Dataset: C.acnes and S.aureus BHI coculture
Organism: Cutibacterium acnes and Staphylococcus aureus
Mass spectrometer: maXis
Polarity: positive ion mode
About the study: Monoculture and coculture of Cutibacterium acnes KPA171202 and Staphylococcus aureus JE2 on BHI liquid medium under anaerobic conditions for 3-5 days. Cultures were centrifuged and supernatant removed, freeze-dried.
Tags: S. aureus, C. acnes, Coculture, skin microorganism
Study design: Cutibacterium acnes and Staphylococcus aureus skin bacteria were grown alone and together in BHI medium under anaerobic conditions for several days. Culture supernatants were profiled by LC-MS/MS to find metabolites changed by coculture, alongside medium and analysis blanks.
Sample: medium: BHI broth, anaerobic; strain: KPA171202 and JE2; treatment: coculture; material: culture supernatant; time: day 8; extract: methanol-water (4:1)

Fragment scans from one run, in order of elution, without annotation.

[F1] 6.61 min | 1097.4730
|| mz || Relative intensity ||
|| 1097.4819 || 7 ||
|| 870.3322 || 10 ||
|| 869.3271 || 22 ||
|| 742.2718 || 10 ||
|| 741.2698 || 29 ||
|| 629.2542 || 9 ||
|| 613.2316 || 11 ||
|| 612.2250 || 31 ||
|| 595.3250 || 32 ||
|| 594.3240 || 100 ||
|| 506.2278 || 11 ||
|| 501.1949 || 25 ||
|| 484.1688 || 9 ||
|| 440.2481 || 10 ||
|| 369.1404 || 10 ||
|| 366.2192 || 15 ||
|| 365.2167 || 75 ||
|| 359.1594 || 9 ||
|| 357.2129 || 14 ||
|| 337.2231 || 49 ||
|| 230.1140 || 24 ||
|| 229.1550 || 21 ||

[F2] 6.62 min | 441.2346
|| mz || Relative intensity ||
|| 343.1261 || 8 ||
|| 295.1666 || 8 ||
|| 295.1274 || 8 ||
|| 281.1474 || 15 ||
|| 267.1326 || 11 ||
|| 255.1268 || 8 ||
|| 245.1255 || 10 ||
|| 244.1343 || 9 ||
|| 231.1177 || 11 ||
|| 230.1141 || 100 ||
|| 229.1562 || 16 ||
|| 227.1102 || 12 ||
|| 214.0927 || 12 ||
|| 213.0863 || 54 ||
|| 195.1170 || 10 ||
|| 184.1312 || 13 ||
|| 156.1021 || 10 ||
|| 154.0490 || 8 ||
|| 136.0778 || 15 ||
|| 133.0599 || 23 ||
|| 126.0516 || 10 ||
|| 106.0510 || 8 ||

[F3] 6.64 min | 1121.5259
|| mz || Relative intensity ||
|| 1121.5253 || 100 ||
|| 1119.5498 || 5 ||
|| 1119.4512 || 19 ||
|| 1105.5029 || 6 ||
|| 1104.5007 || 10 ||
|| 926.4924 || 7 ||
|| 923.4105 || 6 ||
|| 612.2291 || 8 ||
|| 596.3272 || 6 ||
|| 595.3283 || 18 ||
|| 594.3267 || 33 ||
|| 583.3194 || 7 ||
|| 440.2527 || 5 ||
|| 366.2194 || 10 ||
|| 365.2190 || 24 ||
|| 344.1837 || 15 ||
|| 337.2222 || 12 ||
|| 284.1362 || 5 ||
|| 245.1199 || 6 ||
|| 244.1291 || 5 ||
|| 230.1125 || 8 ||
|| 229.1523 || 12 ||

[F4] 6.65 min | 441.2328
|| mz || Relative intensity ||
|| 377.1358 || 12 ||
|| 293.1475 || 11 ||
|| 244.1263 || 11 ||
|| 231.1151 || 18 ||
|| 230.1127 || 100 ||
|| 229.1042 || 10 ||
|| 214.0851 || 15 ||
|| 213.0861 || 48 ||
|| 209.1271 || 10 ||
|| 197.1307 || 10 ||
|| 196.1006 || 10 ||
|| 186.1329 || 10 ||
|| 182.0892 || 11 ||
|| 181.0979 || 21 ||
|| 174.1294 || 10 ||
|| 168.0629 || 15 ||
|| 166.0885 || 13 ||
|| 163.0396 || 12 ||
|| 157.0922 || 10 ||
|| 136.0721 || 10 ||
|| 133.0633 || 10 ||
|| 120.0796 || 10 ||

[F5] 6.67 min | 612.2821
|| mz || Relative intensity ||
|| 496.2829 || 17 ||
|| 417.2003 || 12 ||
|| 397.2068 || 38 ||
|| 300.1548 || 15 ||
|| 288.1520 || 16 ||
|| 285.1331 || 15 ||
|| 284.1700 || 12 ||
|| 284.1252 || 74 ||
|| 252.1258 || 13 ||
|| 244.1288 || 57 ||
|| 230.1121 || 21 ||
|| 229.1539 || 57 ||
|| 227.1048 || 11 ||
|| 217.1286 || 13 ||
|| 215.1387 || 25 ||
|| 214.1189 || 44 ||
|| 199.0697 || 19 ||
|| 187.1278 || 12 ||
|| 186.1236 || 100 ||
|| 169.0956 || 18 ||
|| 155.0820 || 17 ||
|| 136.0752 || 20 ||

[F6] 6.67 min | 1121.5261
|| mz || Relative intensity ||
|| 1121.5249 || 100 ||
|| 1119.4485 || 63 ||
|| 926.5029 || 35 ||
|| 825.4321 || 12 ||
|| 781.4610 || 16 ||
|| 612.2274 || 13 ||
|| 595.3203 || 15 ||
|| 594.3326 || 35 ||
|| 583.3237 || 31 ||
|| 440.2571 || 22 ||
|| 397.2081 || 18 ||
|| 365.2171 || 21 ||
|| 357.2115 || 13 ||
|| 344.1788 || 32 ||
|| 337.2262 || 21 ||
|| 245.1170 || 26 ||
|| 244.1304 || 16 ||
|| 236.1374 || 21 ||
|| 230.1113 || 31 ||
|| 229.1174 || 13 ||
|| 227.0998 || 21 ||
|| 215.1394 || 13 ||

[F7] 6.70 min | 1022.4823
|| mz || Relative intensity ||
|| 1022.4788 || 100 ||
|| 1020.4803 || 22 ||
|| 1019.4820 || 33 ||
|| 925.5058 || 14 ||
|| 924.4998 || 30 ||
|| 825.4236 || 8 ||
|| 793.4005 || 8 ||
|| 781.4522 || 8 ||
|| 640.2987 || 8 ||
|| 625.3101 || 8 ||
|| 595.3463 || 29 ||
|| 583.3228 || 9 ||
|| 497.2840 || 10 ||
|| 496.2794 || 43 ||
|| 468.2813 || 8 ||
|| 397.2093 || 21 ||
|| 383.1902 || 15 ||
|| 344.1827 || 10 ||
|| 284.1199 || 11 ||
|| 244.1274 || 10 ||
|| 229.1580 || 13 ||
|| 169.1339 || 8 ||

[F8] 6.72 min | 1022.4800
|| mz || Relative intensity ||
|| 1022.4775 || 100 ||
|| 1020.4803 || 13 ||
|| 1019.4820 || 16 ||
|| 925.5116 || 17 ||
|| 924.4985 || 33 ||
|| 825.4351 || 13 ||
|| 724.3931 || 11 ||
|| 596.3459 || 15 ||
|| 595.3462 || 30 ||
|| 567.3460 || 10 ||
|| 498.2758 || 9 ||
|| 497.2794 || 16 ||
|| 496.2756 || 42 ||
|| 468.2847 || 19 ||
|| 397.2065 || 27 ||
|| 384.1928 || 10 ||
|| 383.1945 || 17 ||
|| 369.2126 || 11 ||
|| 284.1247 || 12 ||
|| 230.1145 || 10 ||
|| 212.0993 || 10 ||
|| 197.1283 || 11 ||

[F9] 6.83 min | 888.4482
|| mz || Relative intensity ||
|| 789.3457 || 3 ||
|| 506.2283 || 6 ||
|| 399.2018 || 3 ||
|| 385.2314 || 5 ||
|| 384.2331 || 21 ||
|| 383.2277 || 100 ||
|| 365.2167 || 4 ||
|| 360.1629 || 7 ||
|| 359.1596 || 27 ||
|| 345.1833 || 3 ||
|| 344.1806 || 15 ||
|| 337.2236 || 6 ||
|| 287.1782 || 4 ||
|| 286.1769 || 18 ||
|| 267.1332 || 3 ||
|| 252.1349 || 5 ||
|| 244.1273 || 7 ||
|| 230.1567 || 7 ||
|| 229.1546 || 59 ||
|| 227.1051 || 4 ||
|| 217.1328 || 3 ||
|| 155.0834 || 7 ||

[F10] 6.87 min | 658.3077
|| mz || Relative intensity ||
|| 417.2111 || 4 ||
|| 414.2090 || 5 ||
|| 383.1627 || 3 ||
|| 344.1823 || 7 ||
|| 332.1486 || 4 ||
|| 303.1818 || 10 ||
|| 282.1180 || 3 ||
|| 268.1334 || 7 ||
|| 267.1339 || 30 ||
|| 246.1180 || 5 ||
|| 245.1152 || 100 ||
|| 244.1293 || 11 ||
|| 229.1552 || 10 ||
|| 228.1048 || 6 ||
|| 227.1036 || 14 ||
|| 217.1342 || 6 ||
|| 215.1419 || 7 ||
|| 211.1410 || 4 ||
|| 197.1303 || 4 ||
|| 187.1096 || 4 ||
|| 183.1499 || 6 ||
|| 147.0774 || 3 ||

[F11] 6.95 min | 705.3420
|| mz || Relative intensity ||
|| 705.3441 || 100 ||
|| 689.3392 || 17 ||
|| 688.3098 || 50 ||
|| 617.3268 || 9 ||
|| 616.3347 || 37 ||
|| 592.3082 || 10 ||
|| 591.3008 || 22 ||
|| 464.2431 || 20 ||
|| 447.2162 || 13 ||
|| 375.2298 || 8 ||
|| 365.2227 || 8 ||
|| 351.1501 || 12 ||
|| 326.2050 || 9 ||
|| 264.0904 || 9 ||
|| 245.1151 || 15 ||
|| 244.1282 || 14 ||
|| 235.1057 || 8 ||
|| 229.1596 || 17 ||
|| 226.1210 || 16 ||
|| 213.0886 || 8 ||
|| 189.0916 || 8 ||
|| 188.0735 || 8 ||

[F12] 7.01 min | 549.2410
|| mz || Relative intensity ||
|| 501.1888 || 13 ||
|| 484.1732 || 11 ||
|| 374.1375 || 12 ||
|| 369.1391 || 28 ||
|| 355.1265 || 13 ||
|| 284.1231 || 11 ||
|| 258.1031 || 15 ||
|| 244.1277 || 18 ||
|| 244.0906 || 11 ||
|| 241.0805 || 39 ||
|| 240.0942 || 10 ||
|| 230.1566 || 12 ||
|| 229.1543 || 100 ||
|| 226.1209 || 10 ||
|| 217.0814 || 11 ||
|| 216.0958 || 11 ||
|| 215.1357 || 12 ||
|| 213.0852 || 18 ||
|| 203.0996 || 11 ||
|| 197.1296 || 10 ||
|| 147.0776 || 12 ||
|| 136.0744 || 15 ||

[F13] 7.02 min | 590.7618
|| mz || Relative intensity ||
|| 481.2137 || 18 ||
|| 414.1845 || 10 ||
|| 357.2241 || 16 ||
|| 356.2172 || 40 ||
|| 352.1628 || 24 ||
|| 349.1669 || 11 ||
|| 281.1209 || 21 ||
|| 259.0928 || 39 ||
|| 245.1105 || 13 ||
|| 244.1334 || 44 ||
|| 243.1344 || 100 ||
|| 241.0913 || 10 ||
|| 229.1555 || 33 ||
|| 227.0662 || 11 ||
|| 226.1197 || 11 ||
|| 216.1373 || 11 ||
|| 215.1400 || 42 ||
|| 212.1014 || 10 ||
|| 211.1413 || 11 ||
|| 203.1038 || 21 ||
|| 159.0756 || 11 ||
|| 148.0587 || 12 ||

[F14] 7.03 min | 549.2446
|| mz || Relative intensity ||
|| 501.1882 || 8 ||
|| 484.1821 || 8 ||
|| 372.1494 || 8 ||
|| 369.1389 || 9 ||
|| 355.1218 || 9 ||
|| 350.2066 || 8 ||
|| 340.1982 || 8 ||
|| 262.1138 || 8 ||
|| 258.1031 || 10 ||
|| 245.1325 || 8 ||
|| 244.1261 || 18 ||
|| 244.0945 || 23 ||
|| 241.0825 || 15 ||
|| 240.1017 || 11 ||
|| 230.1608 || 14 ||
|| 229.1537 || 100 ||
|| 227.1054 || 8 ||
|| 223.0719 || 8 ||
|| 213.0873 || 24 ||
|| 195.0755 || 16 ||
|| 137.0772 || 8 ||
|| 101.0667 || 9 ||

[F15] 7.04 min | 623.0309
|| mz || Relative intensity ||
|| 623.0303 || 96 ||
|| 559.0173 || 4 ||
|| 558.0159 || 31 ||
|| 541.0092 || 10 ||
|| 540.0059 || 100 ||
|| 478.9870 || 5 ||
|| 477.9890 || 38 ||
|| 475.9936 || 23 ||
|| 457.9837 || 7 ||
|| 455.9870 || 21 ||
|| 415.9745 || 13 ||
|| 413.9772 || 14 ||
|| 395.9658 || 5 ||
|| 393.9708 || 23 ||
|| 373.9632 || 4 ||
|| 353.9536 || 5 ||
|| 351.9605 || 7 ||
|| 331.9530 || 11 ||
|| 291.9375 || 4 ||
|| 290.9273 || 4 ||
|| 289.9443 || 7 ||
|| 269.9362 || 5 ||

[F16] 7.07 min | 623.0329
|| mz || Relative intensity ||
|| 623.0300 || 98 ||
|| 559.0190 || 5 ||
|| 558.0146 || 33 ||
|| 541.0067 || 13 ||
|| 540.0041 || 100 ||
|| 477.9887 || 37 ||
|| 475.9929 || 22 ||
|| 457.9839 || 7 ||
|| 455.9872 || 21 ||
|| 415.9709 || 15 ||
|| 413.9751 || 14 ||
|| 393.9703 || 20 ||
|| 373.9633 || 5 ||
|| 353.9555 || 4 ||
|| 351.9605 || 10 ||
|| 331.9561 || 10 ||
|| 291.9374 || 4 ||
|| 289.9442 || 6 ||
|| 287.9475 || 6 ||
|| 269.9349 || 4 ||
|| 228.1334 || 6 ||
|| 125.9892 || 4 ||

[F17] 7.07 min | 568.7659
|| mz || Relative intensity ||
|| 496.2805 || 19 ||
|| 397.2083 || 28 ||
|| 369.2115 || 25 ||
|| 323.1187 || 10 ||
|| 312.1548 || 24 ||
|| 285.1297 || 11 ||
|| 284.1259 || 31 ||
|| 266.1488 || 17 ||
|| 245.1105 || 15 ||
|| 244.1291 || 17 ||
|| 230.1130 || 18 ||
|| 229.1573 || 14 ||
|| 229.1179 || 11 ||
|| 226.1176 || 14 ||
|| 215.1378 || 10 ||
|| 214.1192 || 23 ||
|| 201.1210 || 40 ||
|| 199.0732 || 13 ||
|| 186.1237 || 100 ||
|| 183.1488 || 12 ||
|| 169.0981 || 11 ||
|| 116.0689 || 10 ||

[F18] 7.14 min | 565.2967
|| mz || Relative intensity ||
|| 559.2987 || 11 ||
|| 469.2458 || 13 ||
|| 468.2447 || 26 ||
|| 451.2155 || 13 ||
|| 446.2005 || 15 ||
|| 339.2042 || 12 ||
|| 312.1562 || 13 ||
|| 284.1247 || 15 ||
|| 244.1327 || 11 ||
|| 243.1283 || 9 ||
|| 231.1155 || 12 ||
|| 230.1133 || 100 ||
|| 229.1521 || 9 ||
|| 227.1028 || 17 ||
|| 226.1187 || 49 ||
|| 221.0910 || 49 ||
|| 215.1391 || 9 ||
|| 198.1236 || 15 ||
|| 197.1311 || 9 ||
|| 193.0961 || 77 ||
|| 186.1225 || 21 ||
|| 169.0954 || 9 ||

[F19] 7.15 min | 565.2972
|| mz || Relative intensity ||
|| 559.2892 || 7 ||
|| 468.2447 || 19 ||
|| 446.2026 || 15 ||
|| 339.2037 || 12 ||
|| 318.1426 || 7 ||
|| 284.1230 || 12 ||
|| 265.1347 || 11 ||
|| 244.1260 || 7 ||
|| 243.1390 || 9 ||
|| 230.1119 || 100 ||
|| 229.1526 || 10 ||
|| 226.1195 || 44 ||
|| 221.0921 || 23 ||
|| 215.1406 || 6 ||
|| 214.1191 || 6 ||
|| 213.0884 || 8 ||
|| 201.1241 || 7 ||
|| 198.1247 || 8 ||
|| 194.0987 || 10 ||
|| 193.0964 || 60 ||
|| 186.1248 || 15 ||
|| 133.0588 || 9 ||

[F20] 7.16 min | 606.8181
|| mz || Relative intensity ||
|| 581.3507 || 9 ||
|| 400.2144 || 5 ||
|| 399.2052 || 7 ||
|| 375.1989 || 9 ||
|| 365.2166 || 25 ||
|| 337.2215 || 31 ||
|| 263.1444 || 6 ||
|| 252.1358 || 12 ||
|| 251.1006 || 5 ||
|| 245.1206 || 5 ||
|| 244.1313 || 8 ||
|| 231.1172 || 5 ||
|| 230.1132 || 100 ||
|| 229.1547 || 14 ||
|| 217.1327 || 10 ||
|| 215.1346 || 5 ||
|| 213.0857 || 15 ||
|| 211.1469 || 6 ||
|| 183.1494 || 7 ||
|| 155.0828 || 9 ||
|| 136.0749 || 39 ||
|| 116.0691 || 6 ||

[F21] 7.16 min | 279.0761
|| mz || Relative intensity ||
|| 279.0775 || 5 ||
|| 252.0805 || 5 ||
|| 251.0819 || 26 ||
|| 234.0759 || 11 ||
|| 233.0682 || 59 ||
|| 219.0581 || 5 ||
|| 214.1033 || 3 ||
|| 206.0760 || 13 ||
|| 205.0758 || 100 ||
|| 201.0469 || 3 ||
|| 189.1033 || 3 ||
|| 172.0649 || 2 ||
|| 168.0989 || 3 ||
|| 167.0796 || 3 ||
|| 158.0621 || 2 ||
|| 146.0555 || 2 ||
|| 133.0524 || 2 ||
|| 130.0696 || 2 ||
|| 120.0776 || 2 ||
|| 105.0333 || 2 ||
|| 98.0968 || 2 ||
|| 96.0823 || 2 ||

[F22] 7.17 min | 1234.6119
|| mz || Relative intensity ||
|| 1234.6096 || 100 ||
|| 986.5015 || 5 ||
|| 890.5172 || 6 ||
|| 838.4304 || 9 ||
|| 798.3395 || 8 ||
|| 686.2498 || 6 ||
|| 615.2381 || 5 ||
|| 595.3358 || 8 ||
|| 594.3177 || 24 ||
|| 584.3106 || 5 ||
|| 574.2439 || 6 ||
|| 573.2836 || 5 ||
|| 528.3138 || 5 ||
|| 440.2548 || 6 ||
|| 411.1851 || 5 ||
|| 383.2306 || 6 ||
|| 365.2172 || 15 ||
|| 314.1751 || 5 ||
|| 244.1290 || 10 ||
|| 230.1056 || 5 ||
|| 229.1526 || 8 ||
|| 203.1019 || 8 ||

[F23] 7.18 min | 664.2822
|| mz || Relative intensity ||
|| 622.0236 || 5 ||
|| 408.1938 || 4 ||
|| 390.1724 || 4 ||
|| 305.1429 || 3 ||
|| 286.1806 || 3 ||
|| 275.1091 || 4 ||
|| 261.1243 || 3 ||
|| 244.1253 || 9 ||
|| 231.1136 || 3 ||
|| 230.1587 || 3 ||
|| 229.1546 || 11 ||
|| 226.1212 || 4 ||
|| 204.1066 || 19 ||
|| 203.1013 || 100 ||
|| 201.1250 || 4 ||
|| 188.0643 || 3 ||
|| 187.0708 || 4 ||
|| 185.0950 || 4 ||
|| 181.0951 || 3 ||
|| 175.0839 || 3 ||
|| 137.0769 || 8 ||
|| 136.0748 || 70 ||

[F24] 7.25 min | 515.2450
|| mz || Relative intensity ||
|| 515.2500 || 85 ||
|| 417.1855 || 26 ||
|| 416.1758 || 100 ||
|| 319.1275 || 37 ||
|| 259.0904 || 33 ||
|| 258.1484 || 15 ||
|| 245.1067 || 13 ||
|| 244.1330 || 13 ||
|| 241.0840 || 19 ||
|| 239.1319 || 11 ||
|| 214.1081 || 81 ||
|| 213.0843 || 17 ||
|| 201.1207 || 11 ||
|| 196.0962 || 38 ||
|| 187.1077 || 11 ||
|| 183.1121 || 10 ||
|| 164.0744 || 11 ||
|| 148.0569 || 40 ||
|| 130.0466 || 16 ||
|| 120.0817 || 14 ||
|| 110.0729 || 11 ||
|| 102.0539 || 43 ||

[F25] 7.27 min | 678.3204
|| mz || Relative intensity ||
|| 354.1281 || 9 ||
|| 353.1265 || 41 ||
|| 333.1434 || 8 ||
|| 332.1414 || 8 ||
|| 326.2058 || 23 ||
|| 326.1310 || 9 ||
|| 325.1281 || 100 ||
|| 323.1217 || 8 ||
|| 270.1445 || 6 ||
|| 258.0512 || 31 ||
|| 244.1268 || 23 ||
|| 229.1557 || 15 ||
|| 226.1158 || 8 ||
|| 212.1471 || 10 ||
|| 211.1449 || 36 ||
|| 201.1242 || 8 ||
|| 188.0748 || 7 ||
|| 187.1431 || 6 ||
|| 184.1526 || 17 ||
|| 183.1493 || 56 ||
|| 136.0792 || 11 ||
|| 116.0691 || 23 ||

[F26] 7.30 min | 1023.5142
|| mz || Relative intensity ||
|| 1023.5128 || 100 ||
|| 924.5212 || 3 ||
|| 924.4831 || 2 ||
|| 911.4258 || 5 ||
|| 910.4418 || 5 ||
|| 827.4503 || 4 ||
|| 533.1978 || 3 ||
|| 496.2736 || 5 ||
|| 473.2431 || 3 ||
|| 461.2432 || 2 ||
|| 384.2357 || 4 ||
|| 383.2315 || 5 ||
|| 342.1824 || 3 ||
|| 341.1759 || 3 ||
|| 331.1690 || 2 ||
|| 326.2042 || 3 ||
|| 292.1756 || 2 ||
|| 245.1156 || 5 ||
|| 244.1326 || 9 ||
|| 230.1194 || 3 ||
|| 229.1527 || 5 ||
|| 155.0788 || 2 ||

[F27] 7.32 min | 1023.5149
|| mz || Relative intensity ||
|| 1023.5131 || 100 ||
|| 924.5080 || 11 ||
|| 912.4337 || 7 ||
|| 910.4337 || 11 ||
|| 879.4083 || 7 ||
|| 827.4058 || 7 ||
|| 595.3334 || 9 ||
|| 583.3273 || 11 ||
|| 540.1881 || 17 ||
|| 539.2447 || 7 ||
|| 512.1874 || 8 ||
|| 496.2809 || 9 ||
|| 383.2317 || 8 ||
|| 344.1891 || 9 ||
|| 342.1778 || 8 ||
|| 284.1390 || 7 ||
|| 245.1286 || 8 ||
|| 244.1279 || 11 ||
|| 240.1349 || 8 ||
|| 230.1673 || 8 ||
|| 230.1088 || 8 ||
|| 229.1609 || 16 ||

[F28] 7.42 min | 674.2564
|| mz || Relative intensity ||
|| 672.3019 || 7 ||
|| 360.1922 || 10 ||
|| 343.1107 || 7 ||
|| 333.1437 || 13 ||
|| 332.1448 || 100 ||
|| 325.1341 || 8 ||
|| 323.2035 || 7 ||
|| 314.1328 || 20 ||
|| 310.1833 || 8 ||
|| 283.1258 || 12 ||
|| 244.1247 || 12 ||
|| 235.0913 || 30 ||
|| 233.1256 || 7 ||
|| 229.1570 || 10 ||
|| 227.1014 || 7 ||
|| 214.1171 || 8 ||
|| 203.1010 || 8 ||
|| 185.0904 || 17 ||
|| 157.0981 || 19 ||
|| 154.0835 || 7 ||
|| 148.0646 || 8 ||
|| 116.0717 || 7 ||

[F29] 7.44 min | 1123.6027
|| mz || Relative intensity ||
|| 781.4243 || 19 ||
|| 780.4318 || 39 ||
|| 669.3998 || 14 ||
|| 653.3723 || 35 ||
|| 652.3730 || 99 ||
|| 584.3305 || 16 ||
|| 583.3220 || 68 ||
|| 541.2964 || 13 ||
|| 540.2880 || 50 ||
|| 539.2860 || 100 ||
|| 512.2895 || 19 ||
|| 511.2896 || 36 ||
|| 472.2434 || 29 ||
|| 455.2638 || 21 ||
|| 454.2273 || 20 ||
|| 393.2163 || 12 ||
|| 392.2175 || 74 ||
|| 345.1851 || 17 ||
|| 344.1840 || 95 ||
|| 314.1879 || 20 ||
|| 295.1662 || 60 ||
|| 227.1026 || 17 ||

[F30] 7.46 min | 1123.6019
|| mz || Relative intensity ||
|| 781.4363 || 20 ||
|| 780.4251 || 34 ||
|| 669.3915 || 11 ||
|| 654.3790 || 9 ||
|| 653.3698 || 37 ||
|| 652.3685 || 71 ||
|| 624.3730 || 10 ||
|| 584.3270 || 19 ||
|| 583.3262 || 45 ||
|| 540.2888 || 33 ||
|| 539.2868 || 100 ||
|| 511.2913 || 32 ||
|| 472.2370 || 33 ||
|| 455.2625 || 13 ||
|| 454.2244 || 11 ||
|| 393.2236 || 13 ||
|| 392.2180 || 52 ||
|| 345.1860 || 15 ||
|| 344.1802 || 61 ||
|| 314.1865 || 12 ||
|| 295.1663 || 58 ||
|| 227.1015 || 14 ||
